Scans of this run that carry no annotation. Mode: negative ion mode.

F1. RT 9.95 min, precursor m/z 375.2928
strong (>30%): 296.8741

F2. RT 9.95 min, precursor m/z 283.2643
strong (>30%): 283.2646
weak (<5%): 282.2532 283.2136 283.2853

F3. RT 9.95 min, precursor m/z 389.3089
strong (>30%): 134.8943 329.2886 330.2928

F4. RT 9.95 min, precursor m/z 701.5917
strong (>30%): 641.5729 642.5751
medium (5-30%): 312.2907 643.5727
weak (<5%): 371.3038 496.2921 641.6310 642.4719 697.5446

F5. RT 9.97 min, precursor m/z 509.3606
strong (>30%): 126.9050 150.0579

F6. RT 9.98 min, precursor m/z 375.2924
strong (>30%): 224.0610 329.2876

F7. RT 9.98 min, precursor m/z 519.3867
strong (>30%): 473.3851 474.3867
medium (5-30%): 329.2900 475.3809

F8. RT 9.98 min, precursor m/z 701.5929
strong (>30%): 641.5724 642.5741
medium (5-30%): 643.5757
weak (<5%): 312.2941 313.2950 476.2706 641.6161 642.6096 643.5158 665.5089

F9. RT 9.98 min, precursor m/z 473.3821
strong (>30%): 473.3849
medium (5-30%): 126.9057

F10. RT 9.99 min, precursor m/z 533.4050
strong (>30%): 473.3842 474.3877
medium (5-30%): 126.9054 475.3898
weak (<5%): 473.4203

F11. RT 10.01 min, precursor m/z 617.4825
strong (>30%): 363.1841 531.3727 601.4493 617.4805
medium (5-30%): 126.9036 283.2667 309.2639 364.1728 364.1868 365.1866 532.3755 533.3647 602.4503 603.4509

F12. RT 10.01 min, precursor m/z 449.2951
strong (>30%): 363.1835 364.1882 433.2631
medium (5-30%): 364.1815 365.1783 405.2784 434.2667

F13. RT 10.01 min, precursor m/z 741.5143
strong (>30%): 741.5150
medium (5-30%): 126.9057 269.2478

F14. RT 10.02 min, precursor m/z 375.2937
strong (>30%): 242.0764

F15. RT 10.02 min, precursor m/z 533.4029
strong (>30%): 473.3853 474.3874
medium (5-30%): 126.9058 475.3836

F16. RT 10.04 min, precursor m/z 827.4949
strong (>30%): 247.1707 301.2177
medium (5-30%): 248.1736 253.0931 302.2210 537.3046
weak (<5%): 126.9051 254.0990 303.2250 483.2600 538.3121 767.4592 767.4768 768.4515 768.4767 827.4932

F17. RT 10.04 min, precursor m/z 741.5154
strong (>30%): 741.5161
medium (5-30%): 126.9058

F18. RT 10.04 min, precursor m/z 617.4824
strong (>30%): 363.1863 531.3716 601.4502 602.4539
medium (5-30%): 126.9053 284.2693 364.1777 384.8314 532.3746 533.3707 598.1047 601.3992 603.4488 617.4829

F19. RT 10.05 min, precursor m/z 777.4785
strong (>30%): 247.1713 251.2021
medium (5-30%): 126.9044 130.9451 138.0572 235.0814 248.1679 249.1859 252.2069 253.0923 449.2885 483.2613 487.2908 488.2915 701.5456 717.4691 741.5153

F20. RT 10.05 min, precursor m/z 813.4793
strong (>30%): 247.1708 301.2184
medium (5-30%): 126.9058 248.1747 253.0947 255.2336 302.2190 483.2630 484.2649 537.3085 768.4763 813.4806
weak (<5%): 279.2328 677.4374 727.4533

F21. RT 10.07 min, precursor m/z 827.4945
strong (>30%): 247.1712 301.2170
medium (5-30%): 248.1742 253.0931 302.2206 483.2597 537.3079
weak (<5%): 126.9040 235.0820 257.2306 305.2455 404.4044 484.2623 538.3069 767.4779 768.4727 827.4946

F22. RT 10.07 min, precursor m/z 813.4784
strong (>30%): 247.1703 301.2175
medium (5-30%): 126.9046 248.1725 253.0943 302.2214 483.2613 537.3068 813.4854
weak (<5%): 246.1833 257.2281 303.2285 483.2498 596.9430 768.4778

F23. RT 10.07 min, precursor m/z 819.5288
strong (>30%): 819.5287
medium (5-30%): 126.9055

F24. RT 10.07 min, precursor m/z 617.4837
strong (>30%): 363.1844 531.3734 532.3755 601.4516 602.4532
medium (5-30%): 126.9045 364.1864 533.3784 603.4505 617.4788 617.4915

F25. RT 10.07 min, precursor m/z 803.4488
strong (>30%): 126.9055 165.0418 564.3345 803.4504

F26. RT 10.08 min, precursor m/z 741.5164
strong (>30%): 741.5154
medium (5-30%): 126.9038

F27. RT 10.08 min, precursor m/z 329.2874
strong (>30%): 329.2883
medium (5-30%): 283.2652 311.2755 313.2559
weak (<5%): 236.1085 314.2617

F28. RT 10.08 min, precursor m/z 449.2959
strong (>30%): 363.1842 364.1862 433.2626
medium (5-30%): 278.2211 365.1807 434.2656 435.2599

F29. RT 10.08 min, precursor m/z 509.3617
strong (>30%): 363.1849

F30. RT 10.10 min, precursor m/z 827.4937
strong (>30%): 247.1707 301.2179
medium (5-30%): 248.1746 253.0950 302.2195 537.3070
weak (<5%): 126.9059 235.0841 240.2144 254.0915 255.2424 301.2432 301.8934 483.2581 484.2667 538.3142 767.4750 768.4846 827.4905

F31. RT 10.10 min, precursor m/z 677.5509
strong (>30%): 126.9050

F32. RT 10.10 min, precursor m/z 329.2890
strong (>30%): 329.2876
medium (5-30%): 283.2636 311.2721 313.2617
weak (<5%): 285.2818 311.2841 312.2842

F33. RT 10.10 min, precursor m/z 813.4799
strong (>30%): 247.1708 301.2182
medium (5-30%): 126.9047 235.0877 253.0968 255.2340 279.2327 302.2206 303.2225 303.2403 483.2590 492.3171 537.3036 767.4706 768.4800 813.4850

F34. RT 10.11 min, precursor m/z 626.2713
strong (>30%): 118.9922 162.9826 284.2599
medium (5-30%): 135.8858

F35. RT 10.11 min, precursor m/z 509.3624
strong (>30%): 126.9046 363.1829

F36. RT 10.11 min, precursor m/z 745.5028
strong (>30%): 126.9059 745.4973
medium (5-30%): 254.2198

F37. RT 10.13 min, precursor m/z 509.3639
strong (>30%): 363.1831 364.1831

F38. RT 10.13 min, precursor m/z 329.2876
strong (>30%): 329.2887
medium (5-30%): 283.2662 311.2797
weak (<5%): 284.2704 295.2472 312.2823 313.2568

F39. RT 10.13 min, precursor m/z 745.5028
strong (>30%): 126.9049 745.4989
medium (5-30%): 281.2454

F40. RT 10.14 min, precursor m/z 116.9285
strong (>30%): 116.9306

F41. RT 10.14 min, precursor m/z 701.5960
strong (>30%): 641.5729 642.5754
medium (5-30%): 643.5765
weak (<5%): 312.2910 312.2977 642.5261 642.6137

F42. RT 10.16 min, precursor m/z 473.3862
strong (>30%): 473.3842
medium (5-30%): 219.0872 457.3546

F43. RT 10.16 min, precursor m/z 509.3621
strong (>30%): 126.9043

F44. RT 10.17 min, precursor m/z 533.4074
strong (>30%): 473.3849 474.3871
medium (5-30%): 126.9053 475.3880
weak (<5%): 219.0885 413.7949 487.3607

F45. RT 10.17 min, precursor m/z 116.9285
strong (>30%): 100.9237 116.9295

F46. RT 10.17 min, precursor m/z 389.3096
strong (>30%): 329.2879

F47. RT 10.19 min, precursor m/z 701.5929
strong (>30%): 641.5732 642.5763
medium (5-30%): 312.2915 643.5769
weak (<5%): 312.2676 476.2805 642.2261 642.6749 643.6651

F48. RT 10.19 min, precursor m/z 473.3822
strong (>30%): 473.3829
medium (5-30%): 219.0860 387.2742 457.3531 458.3569

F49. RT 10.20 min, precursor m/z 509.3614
strong (>30%): 271.2262 433.2645

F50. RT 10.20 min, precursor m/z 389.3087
strong (>30%): 329.2874
medium (5-30%): 330.2933

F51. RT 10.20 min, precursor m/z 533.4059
strong (>30%): 473.3854 474.3881
medium (5-30%): 126.9042 475.3855
weak (<5%): 219.0883 457.3571 458.3585

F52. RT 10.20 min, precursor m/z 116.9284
strong (>30%): 100.9269 116.9278

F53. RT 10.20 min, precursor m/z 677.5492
strong (>30%): 126.9041

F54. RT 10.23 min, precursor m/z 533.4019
strong (>30%): 473.3850 474.3877
medium (5-30%): 126.9049 475.3835
weak (<5%): 313.2477 387.2783 457.3528 473.3395

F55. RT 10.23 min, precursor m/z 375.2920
strong (>30%): 297.1899

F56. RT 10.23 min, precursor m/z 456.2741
strong (>30%): 409.2553

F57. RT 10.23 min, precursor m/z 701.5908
strong (>30%): 641.5722 642.5753
medium (5-30%): 312.2909 643.5728
weak (<5%): 126.9053 305.0010 312.2798 456.2721 496.2831 641.4973 642.7504 642.7953

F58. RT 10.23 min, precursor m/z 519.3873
strong (>30%): 473.3848 474.3888
medium (5-30%): 475.3835
weak (<5%): 329.2847

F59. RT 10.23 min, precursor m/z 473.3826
strong (>30%): 473.3850
medium (5-30%): 126.9056 219.0888 457.3540

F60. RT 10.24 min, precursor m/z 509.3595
strong (>30%): 433.2587 434.2625

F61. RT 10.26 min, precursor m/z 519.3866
strong (>30%): 473.3852 474.3845
medium (5-30%): 219.0854 475.3824

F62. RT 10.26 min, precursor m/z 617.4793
strong (>30%): 363.1837 531.3716 601.4504 617.4826
medium (5-30%): 161.1007 283.2639 284.2657 364.1863 365.1809 532.3718 532.4202 533.3718 602.4542 603.4539

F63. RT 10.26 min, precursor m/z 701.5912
strong (>30%): 641.5714 642.5750
medium (5-30%): 643.5745
weak (<5%): 312.2899 313.2928 456.2667 644.5753

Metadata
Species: Asparagopsis taxiformis
Mass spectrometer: Bruker timsTOF
Extract: crude extract
Time: Winter
Material: gametophyte thalli
Sampling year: 2021
Sample: site: Shikmona; month: 12
Project: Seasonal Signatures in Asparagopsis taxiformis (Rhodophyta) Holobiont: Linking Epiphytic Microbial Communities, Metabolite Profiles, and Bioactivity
